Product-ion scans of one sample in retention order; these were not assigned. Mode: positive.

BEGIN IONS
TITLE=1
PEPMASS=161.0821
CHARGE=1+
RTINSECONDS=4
54.0346 110
68.0501 307
93.0451 602
95.0607 191
96.0448 179
119.0604 210
120.0557 645
121.0637 300
134.0715 135
161.0822 999
END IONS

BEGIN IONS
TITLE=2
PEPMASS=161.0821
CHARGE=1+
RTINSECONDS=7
54.0344 138
68.0501 442
93.0451 753
95.0607 197
96.0448 306
119.0606 229
120.0558 948
121.0636 350
134.0713 244
161.0822 999
END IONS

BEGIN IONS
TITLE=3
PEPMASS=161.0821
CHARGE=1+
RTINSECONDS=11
68.0502 363
79.0295 74
93.0452 691
95.0606 173
96.0450 239
119.0604 210
120.0558 739
121.0638 336
134.0712 204
161.0822 999
END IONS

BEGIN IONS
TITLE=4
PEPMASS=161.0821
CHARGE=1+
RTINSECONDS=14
54.0344 102
68.0502 390
93.0451 626
95.0606 99
96.0447 215
119.0603 202
120.0558 928
121.0636 180
134.0714 195
161.0822 999
END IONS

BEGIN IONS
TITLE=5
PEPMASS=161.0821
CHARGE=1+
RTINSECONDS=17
68.0501 385
93.0452 785
95.0607 206
96.0448 289
111.0551 133
119.0604 219
120.0558 984
121.0639 343
134.0714 196
161.0823 999
END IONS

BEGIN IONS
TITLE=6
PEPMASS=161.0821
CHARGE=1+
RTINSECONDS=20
54.0346 154
68.0501 414
93.0451 669
95.0608 205
96.0449 292
119.0602 244
120.0559 976
121.0637 314
134.0714 177
161.0821 999
END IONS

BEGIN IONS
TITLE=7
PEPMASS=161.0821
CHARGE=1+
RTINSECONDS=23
65.0968 243
68.0501 352
93.0450 710
95.0605 220
96.0444 252
119.0606 317
120.0558 963
121.0637 336
134.0713 230
161.0822 999
END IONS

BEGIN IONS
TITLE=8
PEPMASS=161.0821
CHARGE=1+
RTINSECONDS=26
54.0345 187
68.0501 411
93.0451 753
95.0609 167
96.0447 187
119.0607 177
120.0558 893
121.0641 263
134.0716 202
161.0822 999
END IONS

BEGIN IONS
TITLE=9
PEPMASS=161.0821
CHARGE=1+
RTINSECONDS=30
68.0501 400
79.0297 153
93.0451 777
95.0608 171
96.0449 246
119.0607 209
120.0558 912
121.0638 308
134.0717 221
161.0823 999
END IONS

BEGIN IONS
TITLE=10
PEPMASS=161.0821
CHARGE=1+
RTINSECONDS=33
54.0344 114
68.0502 369
93.0450 820
95.0606 264
96.0446 218
119.0604 246
120.0557 999
121.0640 319
134.0710 111
161.0821 939
END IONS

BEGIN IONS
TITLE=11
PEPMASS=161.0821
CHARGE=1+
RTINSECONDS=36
54.0345 130
68.0502 384
93.0452 727
95.0608 215
96.0446 304
119.0603 221
120.0557 931
121.0636 404
134.0711 213
161.0822 999
END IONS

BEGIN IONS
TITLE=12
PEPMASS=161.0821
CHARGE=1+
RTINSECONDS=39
54.0344 172
68.0501 353
93.0451 775
95.0606 209
96.0446 276
119.0604 209
120.0557 917
121.0638 283
134.0713 182
161.0820 999
END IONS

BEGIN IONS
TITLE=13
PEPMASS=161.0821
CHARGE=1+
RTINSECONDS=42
68.0502 408
79.0294 102
93.0451 848
95.0606 210
96.0446 274
119.0605 264
120.0558 968
121.0637 312
134.0709 200
161.0822 999
END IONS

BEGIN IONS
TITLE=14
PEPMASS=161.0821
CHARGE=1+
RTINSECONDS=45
68.0502 311
79.0295 172
93.0451 620
95.0608 204
96.0446 198
119.0604 211
120.0558 842
121.0637 309
134.0715 224
161.0822 999
END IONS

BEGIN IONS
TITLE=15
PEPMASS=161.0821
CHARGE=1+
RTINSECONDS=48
68.0501 328
79.0297 147
93.0451 651
95.0607 167
96.0448 177
119.0605 185
120.0558 783
121.0638 262
134.0715 190
161.0822 999
END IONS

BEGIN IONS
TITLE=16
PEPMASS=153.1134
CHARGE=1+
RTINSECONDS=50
71.9298 611
71.9407 100
72.9376 307
90.9480 95
111.9685 62
112.9559 62
112.9669 82
130.9664 847
148.9768 999
153.1131 129
END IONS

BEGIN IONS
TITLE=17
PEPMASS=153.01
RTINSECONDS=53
61.0113 186
63.0071 167
72.9377 134
79.0217 521
101.0137 380
109.0111 645
114.0031 130
123.0084 999
141.0160 177
148.9770 143
END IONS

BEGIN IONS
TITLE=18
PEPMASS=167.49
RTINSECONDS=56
61.0113 230
62.9906 184
78.0139 341
79.0218 574
90.9481 158
116.9094 160
134.9198 999
150.9511 183
152.9303 308
157.0110 295
END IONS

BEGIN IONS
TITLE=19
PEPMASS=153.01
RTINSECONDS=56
61.0114 228
63.0071 152
79.0218 517
101.0137 364
109.0111 593
122.9419 226
123.0084 999
137.9285 125
141.0159 155
150.9510 124
END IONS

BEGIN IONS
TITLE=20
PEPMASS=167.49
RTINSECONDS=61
61.0114 219
62.9906 167
78.0140 268
79.0218 548
90.9481 171
116.9094 172
134.9199 999
150.9511 148
152.9304 296
157.0110 433
END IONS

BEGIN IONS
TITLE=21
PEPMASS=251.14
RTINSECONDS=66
61.0112 78
62.0190 20
84.0537 19
86.9895 21
172.9123 34
190.9213 26
192.9626 25
233.1259 750
234.1288 40
251.1365 999
END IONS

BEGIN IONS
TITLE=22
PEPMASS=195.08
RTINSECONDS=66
55.9351 215
61.0113 449
72.9377 262
79.0218 296
90.9481 701
105.9173 425
118.9250 999
136.9354 554
151.0502 269
151.9589 374
END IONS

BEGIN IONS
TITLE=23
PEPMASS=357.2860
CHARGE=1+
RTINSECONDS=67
96.0812 144
114.0916 916
131.1180 314
209.1649 229
227.1753 999
244.2019 530
322.2485 100
339.2752 117
340.2591 288
357.2861 461
END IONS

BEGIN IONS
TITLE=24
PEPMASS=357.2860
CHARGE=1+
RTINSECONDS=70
96.0812 148
114.0916 918
131.1180 286
209.1646 245
227.1753 999
244.2019 589
322.2484 105
339.2761 97
340.2590 328
357.2863 532
END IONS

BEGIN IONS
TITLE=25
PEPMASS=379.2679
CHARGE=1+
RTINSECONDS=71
59.2090 15
62.1965 18
64.3748 160
73.1899 17
96.7741 30
122.3837 18
122.7281 16
176.5616 16
211.6997 18
379.2679 999
END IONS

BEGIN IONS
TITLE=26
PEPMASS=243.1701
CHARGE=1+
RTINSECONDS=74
67.0548 20
84.9600 25
85.0652 362
102.0914 27
113.0598 264
114.0914 999
115.0948 41
131.1178 127
208.1332 28
END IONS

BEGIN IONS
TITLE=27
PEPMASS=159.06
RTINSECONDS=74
55.9351 826
57.0341 239
90.9480 211
106.9922 162
107.9506 162
125.0025 208
128.9507 999
135.9452 490
146.9612 320
153.9557 213
END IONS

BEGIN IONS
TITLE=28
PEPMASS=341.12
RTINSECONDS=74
61.0113 48
79.0217 62
134.9560 64
147.0439 999
148.0474 48
150.9511 131
168.9619 50
208.8829 125
226.8935 110
268.8854 46
END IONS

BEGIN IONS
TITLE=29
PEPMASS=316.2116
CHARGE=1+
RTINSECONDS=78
84.0813 59
85.0653 112
102.0918 53
114.0917 188
115.0390 36
123.1169 37
159.0653 217
176.0912 201
216.1230 999
316.2136 192
END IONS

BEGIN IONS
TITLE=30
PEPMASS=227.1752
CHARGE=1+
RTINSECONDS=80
55.0550 36
83.0861 63
100.1124 999
101.1158 43
114.0916 44
139.0089 30
167.0037 105
167.0705 34
209.1649 144
227.1752 93
END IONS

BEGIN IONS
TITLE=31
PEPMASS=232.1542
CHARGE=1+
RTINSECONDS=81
55.0549 55
69.0705 37
83.0496 26
96.0810 52
101.0600 46
114.0915 999
115.0755 35
115.0949 36
132.1018 183
214.1437 260
END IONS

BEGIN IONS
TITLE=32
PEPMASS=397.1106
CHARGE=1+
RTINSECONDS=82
119.1597 44
192.0395 999
193.0466 228
222.2590 46
235.0512 41
366.0902 71
397.1095 333
END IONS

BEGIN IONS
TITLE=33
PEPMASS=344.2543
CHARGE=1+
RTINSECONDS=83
89.0601 52
96.0812 51
114.0915 999
131.1179 173
214.1435 38
227.1752 340
228.1592 116
244.2019 125
326.2440 141
327.2260 114
END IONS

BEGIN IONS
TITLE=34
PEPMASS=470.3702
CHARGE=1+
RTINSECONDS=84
114.0915 999
131.1179 240
209.1648 486
227.1753 917
244.2018 505
322.2486 402
340.2589 470
357.2860 573
453.3439 259
470.3701 562
END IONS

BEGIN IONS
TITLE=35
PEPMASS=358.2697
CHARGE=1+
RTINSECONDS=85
96.0811 90
114.0916 999
132.1020 92
209.1647 99
227.1753 379
228.1594 545
245.1860 241
340.2604 97
341.2426 111
358.2698 153
END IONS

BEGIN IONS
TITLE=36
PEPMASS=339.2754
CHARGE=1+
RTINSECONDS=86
69.0704 17
96.0812 113
113.1075 29
114.0915 292
131.1180 18
209.1647 85
226.1910 32
227.1754 120
322.2487 23
339.2754 999
END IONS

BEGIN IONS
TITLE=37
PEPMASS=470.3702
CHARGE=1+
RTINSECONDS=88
96.0810 222
114.0916 999
209.1646 492
226.1915 225
227.1752 840
244.2020 490
322.2494 411
340.2585 396
357.2859 462
470.3697 393
END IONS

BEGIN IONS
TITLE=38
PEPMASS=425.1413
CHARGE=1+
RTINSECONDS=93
64.0798 346
70.9711 19
137.0237 39
174.9690 247
293.0991 28
388.7492 27
425.1405 999
END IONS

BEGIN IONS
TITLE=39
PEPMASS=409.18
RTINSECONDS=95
176.9921 22
247.1301 27
409.1828 999
END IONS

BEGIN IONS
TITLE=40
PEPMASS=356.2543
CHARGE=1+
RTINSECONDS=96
85.0652 75
96.0811 63
113.0599 61
114.0915 999
131.1180 95
190.1227 34
208.1331 156
226.1915 25
227.1751 105
244.2018 40
END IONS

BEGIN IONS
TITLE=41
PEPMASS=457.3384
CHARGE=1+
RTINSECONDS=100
63.9166 80
96.0811 98
114.0915 999
131.1180 118
209.1652 98
227.1754 416
228.1592 175
244.2019 170
340.2591 130
439.3274 144
END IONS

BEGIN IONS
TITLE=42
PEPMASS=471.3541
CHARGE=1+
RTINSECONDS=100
114.0915 999
209.1649 378
227.1750 553
228.1592 901
245.1857 485
322.2490 355
341.2426 439
358.2696 646
453.3433 384
471.3540 575
END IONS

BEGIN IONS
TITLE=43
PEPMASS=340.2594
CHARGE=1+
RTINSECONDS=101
69.0705 144
96.0811 754
113.1075 332
114.0915 790
209.1648 999
226.1912 126
227.1753 503
228.1598 77
322.2484 307
340.2595 598
END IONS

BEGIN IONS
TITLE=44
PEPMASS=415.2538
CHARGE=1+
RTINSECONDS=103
87.0443 31
89.0601 999
133.0859 192
END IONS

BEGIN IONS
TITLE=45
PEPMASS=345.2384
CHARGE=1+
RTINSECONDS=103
69.0703 34
96.0812 60
114.0915 999
115.0755 35
132.1019 170
227.1753 92
228.1593 569
229.1626 36
245.1858 156
327.2277 190
END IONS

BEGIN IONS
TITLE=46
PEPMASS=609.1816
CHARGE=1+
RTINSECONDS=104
71.0497 205
85.0289 199
313.0704 975
339.0865 190
343.0812 999
353.1017 167
367.0812 545
391.0816 162
409.0915 153
427.1032 103
END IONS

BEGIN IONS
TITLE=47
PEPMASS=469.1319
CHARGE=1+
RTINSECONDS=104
114.0917 44
175.0367 171
201.0599 38
275.0712 42
317.0845 999
337.0886 35
373.3088 36
469.1313 858
END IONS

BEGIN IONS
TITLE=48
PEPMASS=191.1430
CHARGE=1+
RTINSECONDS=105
61.0113 53
69.0341 67
83.0496 64
107.0858 114
121.1012 65
133.1012 63
135.0804 81
147.1165 49
173.1325 115
191.1430 999
END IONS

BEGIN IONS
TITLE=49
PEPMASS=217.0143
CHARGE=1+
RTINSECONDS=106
61.0113 133
63.9781 109
139.0001 62
157.0109 999
174.9850 26
217.0134 27
END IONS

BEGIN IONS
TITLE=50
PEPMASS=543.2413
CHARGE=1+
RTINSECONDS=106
59.9906 24
67.0396 27
114.0918 32
197.2128 30
224.1338 27
333.0821 35
335.0952 141
400.9955 62
464.4830 29
543.2418 999
END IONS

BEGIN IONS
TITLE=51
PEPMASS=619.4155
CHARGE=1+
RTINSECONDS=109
63.9579 120
63.9615 25
217.7515 9
337.0197 10
594.4548 10
611.8876 12
619.4155 999
END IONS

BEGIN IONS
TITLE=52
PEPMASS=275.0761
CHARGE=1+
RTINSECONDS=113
69.0340 68
71.0496 63
75.0445 64
81.0340 999
85.0288 106
99.0080 275
99.0443 78
109.0287 534
113.0598 83
141.0546 106
END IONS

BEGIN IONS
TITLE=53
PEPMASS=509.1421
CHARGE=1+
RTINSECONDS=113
65.9736 138
65.9768 74
451.2143 509
491.3199 999
492.3175 146
509.1483 107
END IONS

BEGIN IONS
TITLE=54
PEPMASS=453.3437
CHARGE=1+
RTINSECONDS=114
96.0811 370
113.1076 187
114.0915 999
209.1648 909
226.1914 295
227.1752 182
228.1594 343
322.2486 577
435.3332 241
453.3436 444
END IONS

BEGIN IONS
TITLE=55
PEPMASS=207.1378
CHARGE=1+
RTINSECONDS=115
85.0289 999
109.1014 209
121.1015 113
123.1170 866
125.0596 112
147.1165 128
149.0959 228
184.9695 120
189.1275 144
207.1379 333
END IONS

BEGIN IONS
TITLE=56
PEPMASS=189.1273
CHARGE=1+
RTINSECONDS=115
119.0857 152
144.9471 84
145.1013 214
147.0810 112
147.1168 308
156.0933 349
159.1167 129
171.1167 800
174.1040 100
189.1274 999
END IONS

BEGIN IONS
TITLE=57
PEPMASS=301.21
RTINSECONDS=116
62.0191 104
64.0946 111
114.0915 999
115.0946 31
132.1017 73
169.1334 32
227.1751 31
228.1591 99
END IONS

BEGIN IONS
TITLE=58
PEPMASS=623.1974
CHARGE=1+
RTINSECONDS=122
71.0497 201
85.0288 227
327.0862 999
353.1019 196
357.0967 949
358.1000 87
367.1178 166
381.0967 553
405.0968 147
423.1073 150
END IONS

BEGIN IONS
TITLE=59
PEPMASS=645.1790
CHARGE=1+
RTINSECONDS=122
71.0497 81
85.0288 85
349.0686 511
379.0784 196
409.0898 414
445.0904 73
463.1016 245
481.1108 999
482.1123 123
499.1217 544
END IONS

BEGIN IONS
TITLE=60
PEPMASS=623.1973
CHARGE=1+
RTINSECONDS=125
71.0497 239
85.0289 300
327.0861 999
353.1018 168
357.0967 921
358.0999 87
367.1167 146
381.0967 623
405.0978 149
423.1034 151
END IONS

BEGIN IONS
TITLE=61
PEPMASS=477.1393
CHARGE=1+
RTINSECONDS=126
327.0860 999
328.0894 125
353.1017 196
357.0966 398
367.1177 225
381.0964 204
393.0962 84
405.0972 102
423.1062 71
460.2766 52
END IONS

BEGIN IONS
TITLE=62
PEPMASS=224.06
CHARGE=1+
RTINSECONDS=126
62.0191 238
107.0494 336
162.0310 176
163.0388 556
190.0259 777
191.0298 186
207.0288 163
208.0364 931
209.0399 216
224.0632 999
END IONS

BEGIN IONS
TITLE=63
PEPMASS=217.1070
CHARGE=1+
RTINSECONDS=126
55.0549 115
83.0496 180
89.0602 93
101.0601 151
111.0443 647
127.0756 87
129.0547 81
155.0703 999
173.0809 411
217.1069 213
END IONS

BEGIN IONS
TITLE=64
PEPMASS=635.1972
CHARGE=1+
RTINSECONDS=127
83.0496 458
85.0289 999
111.0443 316
127.0389 92
129.0546 210
171.0652 594
297.0758 176
323.0912 64
327.0858 212
351.0865 154
END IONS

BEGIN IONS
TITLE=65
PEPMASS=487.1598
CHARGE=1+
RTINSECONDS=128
81.0340 999
85.0290 121
99.0445 104
107.0494 482
109.0287 790
113.0599 150
141.0545 222
147.0440 239
237.0909 364
265.0858 200
END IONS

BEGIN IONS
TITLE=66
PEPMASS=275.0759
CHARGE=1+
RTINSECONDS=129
69.0340 119
71.0498 60
81.0340 999
85.0288 110
99.0080 279
99.0443 58
109.0287 487
113.0596 113
114.0918 172
141.0543 113
END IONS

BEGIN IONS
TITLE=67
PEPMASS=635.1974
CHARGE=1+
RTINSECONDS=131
71.0497 433
83.0496 235
111.0442 452
113.0600 201
129.0546 553
297.0756 927
323.0909 223
327.0861 999
351.0860 576
363.0861 174
END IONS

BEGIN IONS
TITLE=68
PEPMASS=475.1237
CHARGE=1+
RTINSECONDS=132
283.0600 999
284.0633 103
313.0709 79
323.0906 63
337.0707 90
349.0704 404
361.0707 122
367.0808 104
379.0813 117
397.0916 82
END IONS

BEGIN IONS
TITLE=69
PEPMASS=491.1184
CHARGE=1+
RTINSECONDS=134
299.0548 607
311.0554 175
325.0703 313
329.0655 999
330.0688 102
339.0862 517
349.0708 175
353.0656 410
377.0654 268
395.0762 599
END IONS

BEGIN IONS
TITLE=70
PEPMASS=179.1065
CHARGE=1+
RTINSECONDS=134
93.0703 110
105.0701 81
107.0858 316
119.0856 48
121.0650 61
133.1012 548
134.9562 87
150.9509 47
161.0960 260
179.1066 999
END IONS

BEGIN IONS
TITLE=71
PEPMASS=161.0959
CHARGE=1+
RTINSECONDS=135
91.0547 115
93.0704 31
105.0702 428
119.0858 57
131.0855 55
133.1013 999
134.1045 49
143.0852 31
146.0725 28
161.0961 401
END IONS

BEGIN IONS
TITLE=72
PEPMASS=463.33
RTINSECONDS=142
96.0813 6
114.0917 52
209.1642 10
228.1601 7
301.0707 140
302.0739 19
463.3260 999
END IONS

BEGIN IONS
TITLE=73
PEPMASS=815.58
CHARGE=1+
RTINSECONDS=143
415.3813 5
419.0834 5
543.4638 6
815.5822 999
END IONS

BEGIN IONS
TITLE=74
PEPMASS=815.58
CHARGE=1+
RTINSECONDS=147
121.8455 6
225.0209 6
451.8552 7
770.8518 8
815.5803 999
END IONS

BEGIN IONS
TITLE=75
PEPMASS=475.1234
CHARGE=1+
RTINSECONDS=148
283.0598 630
295.0598 331
313.0703 999
314.0737 106
323.0911 109
337.0705 215
343.0812 91
379.0813 214
397.0915 108
439.1021 111
END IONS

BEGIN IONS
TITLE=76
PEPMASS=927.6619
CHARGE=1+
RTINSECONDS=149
927.6618 999
END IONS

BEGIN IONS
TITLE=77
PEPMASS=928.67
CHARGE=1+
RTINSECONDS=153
64.3590 13
64.3629 18
928.6642 999
END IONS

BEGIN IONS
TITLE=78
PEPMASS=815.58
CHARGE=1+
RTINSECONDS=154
186.1258 6
206.0755 6
361.3400 6
395.0218 6
444.3697 7
494.9428 6
808.5517 6
815.5806 999
END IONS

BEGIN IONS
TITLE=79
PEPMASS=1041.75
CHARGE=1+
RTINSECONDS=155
1040.7458 891
1041.7482 999
END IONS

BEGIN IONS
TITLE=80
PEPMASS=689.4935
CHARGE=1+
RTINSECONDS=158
64.0715 114
74.8807 7
89.0906 6
114.0916 16
228.1602 8
357.6630 8
554.2336 9
689.4927 999
END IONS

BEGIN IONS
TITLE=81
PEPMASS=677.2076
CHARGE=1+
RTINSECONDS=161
83.0497 496
85.0289 999
111.0443 294
127.0392 74
129.0548 205
171.0651 502
297.0761 100
327.0870 155
351.0865 144
393.0962 120
END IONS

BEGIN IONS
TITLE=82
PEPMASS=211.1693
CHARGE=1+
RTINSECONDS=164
71.0498 461
81.0703 208
95.0858 170
105.0702 359
107.0859 999
123.1173 81
125.0967 168
133.1015 84
135.1167 296
175.1482 295
END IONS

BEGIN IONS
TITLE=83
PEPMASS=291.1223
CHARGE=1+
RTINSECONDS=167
159.0803 204
170.0724 174
171.0802 113
187.0753 254
189.0908 119
199.0754 99
216.0778 280
231.1013 679
249.1118 999
291.1222 352
END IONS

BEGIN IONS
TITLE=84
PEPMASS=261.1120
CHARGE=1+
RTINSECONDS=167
141.0697 103
159.0803 94
169.0643 98
170.0723 62
174.0672 74
186.0674 143
189.0907 419
201.0908 999
202.0940 73
219.1013 571
END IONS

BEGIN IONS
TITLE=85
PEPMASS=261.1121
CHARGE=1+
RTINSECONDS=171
141.0694 91
159.0802 94
169.0642 119
170.0729 79
174.0670 92
186.0674 168
189.0908 423
201.0907 999
219.1014 630
261.1082 97
END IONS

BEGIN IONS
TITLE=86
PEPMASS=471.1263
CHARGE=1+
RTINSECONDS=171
105.0334 186
114.0915 999
121.1318 106
203.0228 106
219.1168 114
228.1591 133
289.0688 173
407.8389 142
471.1246 222
END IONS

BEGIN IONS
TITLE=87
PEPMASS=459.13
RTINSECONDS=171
114.0914 347
267.0647 587
279.0645 304
297.0752 999
298.0785 82
307.0943 115
321.0752 276
327.0857 87
363.0850 209
423.1071 91
END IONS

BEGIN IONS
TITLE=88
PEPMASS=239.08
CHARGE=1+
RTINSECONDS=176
176.0457 159
177.0493 500
179.0650 247
192.0363 334
194.0522 434
205.0442 392
208.0312 389
223.0546 999
224.0565 233
239.0799 856
END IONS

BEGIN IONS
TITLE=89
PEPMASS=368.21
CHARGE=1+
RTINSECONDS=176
114.0911 30
225.1091 999
226.1124 201
368.2114 182
END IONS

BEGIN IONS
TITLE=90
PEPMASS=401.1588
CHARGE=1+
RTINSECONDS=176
107.0490 367
114.0912 501
159.0801 296
167.0697 999
217.0856 561
247.0953 137
291.1006 94
315.0853 963
330.1083 575
343.1171 286
END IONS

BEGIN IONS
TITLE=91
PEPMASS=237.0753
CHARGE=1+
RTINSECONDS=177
148.0512 28
176.0462 189
178.0619 68
191.0332 69
193.0491 99
204.0410 121
207.0282 134
209.0797 27
222.0516 294
237.0750 999
END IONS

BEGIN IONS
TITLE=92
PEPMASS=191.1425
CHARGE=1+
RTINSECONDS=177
71.0495 243
107.0854 520
109.1011 657
121.1010 457
131.0852 405
133.1008 416
135.0801 390
147.1164 240
173.1319 535
191.1424 999
END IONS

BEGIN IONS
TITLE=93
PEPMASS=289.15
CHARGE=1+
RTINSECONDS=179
92.0494 32
94.0652 106
195.0912 999
196.0946 215
289.1519 229
END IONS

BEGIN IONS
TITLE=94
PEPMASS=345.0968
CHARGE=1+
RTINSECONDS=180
98.0965 36
107.0491 49
114.0915 89
163.0385 323
167.0339 59
229.0855 570
257.0803 999
258.0836 75
285.0751 228
END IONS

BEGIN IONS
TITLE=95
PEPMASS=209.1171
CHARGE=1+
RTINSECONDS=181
67.0548 336
79.0547 503
81.0703 460
93.0702 855
95.0858 999
107.0857 716
135.1167 792
145.1010 632
163.1116 456
203.9380 416
END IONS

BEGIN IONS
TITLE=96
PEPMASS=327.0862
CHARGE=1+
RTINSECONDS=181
163.0387 604
229.0856 999
230.0894 76
257.0803 598
258.0838 41
285.0749 262
END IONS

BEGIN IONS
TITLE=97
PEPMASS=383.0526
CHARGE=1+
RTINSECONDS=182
54.9210 60
114.0915 999
119.1373 63
177.8687 56
323.1463 901
341.0298 69
354.7971 53
END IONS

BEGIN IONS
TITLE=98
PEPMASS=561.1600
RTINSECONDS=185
114.0915 447
159.0052 170
228.1586 77
317.0836 999
318.0891 39
321.0574 161
322.2469 39
423.1047 48
453.0980 274
474.7743 36
END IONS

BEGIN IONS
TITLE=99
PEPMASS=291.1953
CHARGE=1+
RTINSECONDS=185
69.0704 368
81.0702 557
93.0702 383
107.0493 718
107.0856 359
119.0854 417
135.0803 999
145.1007 392
149.0959 776
291.1951 719
END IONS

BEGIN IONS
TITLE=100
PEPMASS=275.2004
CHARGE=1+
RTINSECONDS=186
64.9330 291
81.0701 296
91.0546 358
95.0858 268
105.0700 606
119.0855 577
133.1010 777
147.1168 671
161.1323 246
275.1997 999
END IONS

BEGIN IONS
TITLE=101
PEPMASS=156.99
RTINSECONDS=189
53.9398 81
74.9380 318
78.9974 98
92.9484 115
97.0078 238
106.9921 615
115.9641 999
125.0024 776
126.9554 119
133.9744 215
END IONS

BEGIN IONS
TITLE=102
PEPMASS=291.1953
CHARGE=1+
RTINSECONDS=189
81.0702 828
93.0701 585
95.0858 524
107.0492 605
107.0856 512
119.0854 676
131.0854 450
135.0803 999
149.0959 605
291.1948 685
END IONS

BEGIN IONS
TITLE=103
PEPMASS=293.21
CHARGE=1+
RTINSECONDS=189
67.0547 436
79.0546 270
81.0703 999
91.0547 272
93.0701 343
95.0856 422
105.0699 368
107.0855 412
109.1013 290
119.0852 517
END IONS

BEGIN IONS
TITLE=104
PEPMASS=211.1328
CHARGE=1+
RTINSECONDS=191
67.0548 336
81.0703 960
91.0545 454
105.0700 374
119.0856 572
121.1009 263
123.1166 389
147.1166 999
157.1015 266
175.1118 257
END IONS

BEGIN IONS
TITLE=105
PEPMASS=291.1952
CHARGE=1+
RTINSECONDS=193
81.0703 572
83.0496 406
93.0703 530
107.0491 509
107.0857 438
119.0857 449
121.1011 422
135.0801 999
273.1845 426
291.1945 864
END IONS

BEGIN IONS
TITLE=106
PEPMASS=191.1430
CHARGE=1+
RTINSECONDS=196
63.9609 335
71.0497 392
107.0857 999
109.1013 889
121.1012 789
131.0853 504
133.1010 456
147.1164 375
173.1323 607
191.1428 962
END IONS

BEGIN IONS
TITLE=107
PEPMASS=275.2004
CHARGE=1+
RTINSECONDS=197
67.0548 310
81.0703 442
91.0546 471
93.0702 391
105.0701 725
119.0855 652
133.1011 999
145.1007 316
147.1166 588
275.1999 976
END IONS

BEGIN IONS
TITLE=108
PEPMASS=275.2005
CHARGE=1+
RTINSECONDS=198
81.0703 530
91.0545 455
93.0702 387
95.0858 370
105.0701 866
107.0857 439
119.0856 784
133.1011 999
147.1167 721
275.2001 822
END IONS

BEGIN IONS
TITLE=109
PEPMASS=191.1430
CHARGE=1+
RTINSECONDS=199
95.0858 132
107.0857 275
109.1013 116
121.1013 172
123.1166 133
131.0856 162
133.1011 191
135.0804 999
173.1324 311
191.1428 647
END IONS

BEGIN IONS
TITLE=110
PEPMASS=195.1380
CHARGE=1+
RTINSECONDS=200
67.0548 457
79.0547 289
81.0703 999
90.9480 283
93.0703 711
95.0859 431
107.0858 314
118.9250 350
133.1012 420
135.1167 617
END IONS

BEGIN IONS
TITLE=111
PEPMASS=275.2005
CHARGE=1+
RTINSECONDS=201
81.0704 428
91.0546 453
93.0702 368
95.0858 333
105.0701 750
107.0858 335
119.0856 663
133.1011 999
147.1167 667
275.2003 940
END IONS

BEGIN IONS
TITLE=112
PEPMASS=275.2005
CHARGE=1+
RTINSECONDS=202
81.0704 471
91.0546 456
93.0702 376
95.0858 362
105.0701 893
107.0858 329
119.0856 745
133.1011 999
147.1167 697
275.2003 833
END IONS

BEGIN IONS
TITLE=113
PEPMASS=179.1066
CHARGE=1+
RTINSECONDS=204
91.0545 47
93.0702 210
105.0701 108
107.0858 429
121.0649 150
133.1011 999
134.1044 50
135.1167 51
161.0959 579
179.1065 809
END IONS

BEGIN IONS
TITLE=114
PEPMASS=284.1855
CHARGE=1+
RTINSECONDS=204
63.0001 72
89.0595 38
98.9847 59
163.0388 838
167.0337 46
224.9267 47
229.0858 999
233.9015 52
243.1124 49
257.0807 61
END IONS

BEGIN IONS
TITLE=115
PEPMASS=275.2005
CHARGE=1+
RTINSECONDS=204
81.0704 400
91.0546 415
93.0702 340
95.0859 402
105.0701 835
119.0857 782
133.1012 940
145.1012 335
147.1167 758
275.2004 999
END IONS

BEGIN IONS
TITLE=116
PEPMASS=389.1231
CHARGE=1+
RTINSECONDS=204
131.0492 135
153.0181 157
257.0807 999
258.0841 84
END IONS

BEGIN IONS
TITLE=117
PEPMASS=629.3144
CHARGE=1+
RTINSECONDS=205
345.0552 199
407.2399 72
471.2200 999
472.2227 101
511.2513 96
551.2841 82
569.2932 974
570.2965 127
583.1155 76
629.3130 433
END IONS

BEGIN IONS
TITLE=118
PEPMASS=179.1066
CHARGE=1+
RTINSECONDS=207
93.0703 207
105.0702 164
107.0859 428
133.1012 999
134.9561 235
150.9510 192
155.9746 217
161.0959 552
174.9845 170
179.1066 856
END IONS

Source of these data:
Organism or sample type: Euphorbiaceae
Mass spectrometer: Q-Exactive Plus
Preparation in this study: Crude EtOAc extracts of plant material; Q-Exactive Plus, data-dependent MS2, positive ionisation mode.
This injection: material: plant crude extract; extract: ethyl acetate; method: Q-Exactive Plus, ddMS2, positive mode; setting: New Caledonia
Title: New Caledonian Euphorbiaceae part1
Accession: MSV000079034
